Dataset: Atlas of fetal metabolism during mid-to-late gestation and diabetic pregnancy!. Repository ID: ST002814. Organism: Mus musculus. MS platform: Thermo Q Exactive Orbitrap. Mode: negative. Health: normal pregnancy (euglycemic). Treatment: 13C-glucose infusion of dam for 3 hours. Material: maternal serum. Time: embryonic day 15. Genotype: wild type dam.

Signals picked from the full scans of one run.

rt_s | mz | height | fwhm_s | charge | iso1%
894 | 406.901 | 1.5e5 | 116 | 1 | 22
894 | 208.933 | 1.2e4 | 85 | - | -
898 | 174.953 | 4.2e4 | 127 | - | -
898 | 184.989 | 3.3e4 | 21 | - | -
898 | 184.951 | 2.7e4 | 126 | - | -
898 | 95.003 | 2.1e4 | 56 | - | -
898 | 354.902 | 1.9e4 | 99 | - | -
898 | 232.936 | 1.7e4 | 131 | - | -
898 | 388.890 | 1.7e4 | 127 | - | -
898 | 258.902 | 1.5e4 | 155 | - | -
898 | 292.915 | 1.4e4 | 95 | - | -
898 | 94.976 | 1.2e4 | 56 | - | -
898 | 412.861 | 1.2e4 | 116 | - | -
901 | 250.947 | 3.2e5 | 138 | - | -
901 | 392.862 | 7.8e4 | 106 | - | -
901 | 170.995 | 5.9e4 | 263 | - | -
901 | 430.872 | 2.5e4 | 116 | - | -
901 | 325.183 | 2.2e4 | 270 | - | -
901 | 330.912 | 1.6e4 | 151 | - | -
901 | 496.835 | 1.3e4 | 158 | - | -
905 | 328.924 | 2.9e5 | 124 | 1 | 16
905 | 154.946 | 8.1e4 | 120 | - | -
905 | 332.895 | 7.7e4 | 116 | - | -
905 | 330.858 | 2.1e4 | 95 | - | -
905 | 173.969 | 1.3e4 | 145 | - | -
908 | 173.956 | 6.1e4 | 120 | - | -
908 | 235.952 | 4.0e4 | 67 | - | -
908 | 492.860 | 1.5e4 | 131 | - | -
908 | 372.913 | 1.4e4 | 123 | - | -
908 | 430.817 | 1.4e4 | 81 | - | -
908 | 526.846 | 1.3e4 | 70 | - | -
908 | 448.869 | 1.2e4 | 39 | - | -
912 | 172.969 | 2.5e5 | 141 | - | -
912 | 314.885 | 1.8e5 | 124 | - | -
912 | 252.943 | 2.2e4 | 127 | - | -
912 | 183.000 | 2.0e4 | 46 | - | -
912 | 114.950 | 2.0e4 | 239 | - | -
912 | 393.861 | 1.7e4 | 102 | - | -
912 | 266.010 | 1.3e4 | 165 | - | -
912 | 525.971 | 1.3e4 | 109 | - | -
915 | 232.923 | 6.5e4 | 123 | - | -
915 | 184.986 | 4.0e4 | 95 | - | -
915 | 352.894 | 2.3e4 | 127 | - | -
915 | 270.892 | 2.2e4 | 120 | - | -
915 | 233.923 | 1.3e4 | 99 | - | -
915 | 166.076 | 1.2e4 | 196 | - | -
915 | 514.800 | 1.2e4 | 95 | - | -
919 | 254.918 | 2.2e5 | 123 | - | -
919 | 206.045 | 1.1e5 | 193 | - | -
919 | 255.918 | 2.2e4 | 130 | - | -
919 | 232.948 | 1.5e4 | 99 | - | -
919 | 94.982 | 1.3e4 | 60 | - | -
919 | 394.858 | 1.2e4 | 123 | - | -
922 | 336.867 | 7.1e4 | 120 | - | -
922 | 414.843 | 6.8e4 | 113 | 1 | 23
922 | 154.958 | 6.0e4 | 141 | - | -
922 | 167.056 | 5.4e4 | 374 | - | -
922 | 315.884 | 2.6e4 | 127 | - | -
922 | 156.953 | 2.4e4 | 166 | - | -
922 | 154.971 | 2.4e4 | 106 | - | -
922 | 198.948 | 1.8e4 | 109 | - | -
926 | 436.825 | 3.3e4 | 113 | - | -
926 | 311.167 | 2.4e4 | 313 | - | -
926 | 234.931 | 1.9e4 | 166 | - | -
926 | 316.881 | 1.6e4 | 106 | - | -
926 | 94.982 | 1.4e4 | 42 | - | -
926 | 276.925 | 1.3e4 | 78 | - | -
926 | 456.824 | 1.2e4 | 130 | - | -
926 | 210.925 | 1.2e4 | 113 | - | -
929 | 498.825 | 2.9e4 | 99 | 1 | 26
933 | 256.915 | 1.7e4 | 113 | - | -
936 | 183.029 | 1.0e5 | 42 | - | -
936 | 370.850 | 2.3e4 | 102 | - | -
936 | 337.866 | 1.3e4 | 56 | - | -
936 | 118.007 | 1.2e4 | 137 | - | -
940 | 520.807 | 3.9e4 | 70 | - | -
940 | 182.996 | 3.2e4 | 49 | - | -
940 | 156.950 | 2.1e4 | 120 | - | -
940 | 316.044 | 1.9e4 | 141 | - | -
940 | 536.781 | 1.5e4 | 95 | - | -
943 | 194.951 | 1.4e5 | 116 | - | -
943 | 290.028 | 5.4e4 | 148 | - | -
943 | 272.018 | 3.8e4 | 172 | - | -
943 | 276.900 | 3.6e4 | 57 | - | -
943 | 200.941 | 2.6e4 | 285 | - | -
943 | 254.930 | 1.7e4 | 81 | - | -
943 | 220.886 | 1.6e4 | 124 | - | -
943 | 356.865 | 1.5e4 | 145 | - | -
943 | 346.853 | 1.5e4 | 39 | - | -
943 | 260.879 | 1.2e4 | 42 | - | -
947 | 354.877 | 1.2e5 | 102 | - | -
947 | 182.987 | 9.3e4 | 24 | - | -
947 | 182.930 | 7.7e4 | 38 | - | -
947 | 256.901 | 1.3e4 | 159 | - | -
947 | 378.857 | 1.2e4 | 53 | - | -
947 | 327.984 | 1.2e4 | 109 | - | -
950 | 204.912 | 2.3e5 | 63 | - | -
950 | 182.934 | 1.1e5 | 57 | - | -
950 | 320.890 | 2.9e4 | 35 | - | -
950 | 72.968 | 2.4e4 | 213 | - | -
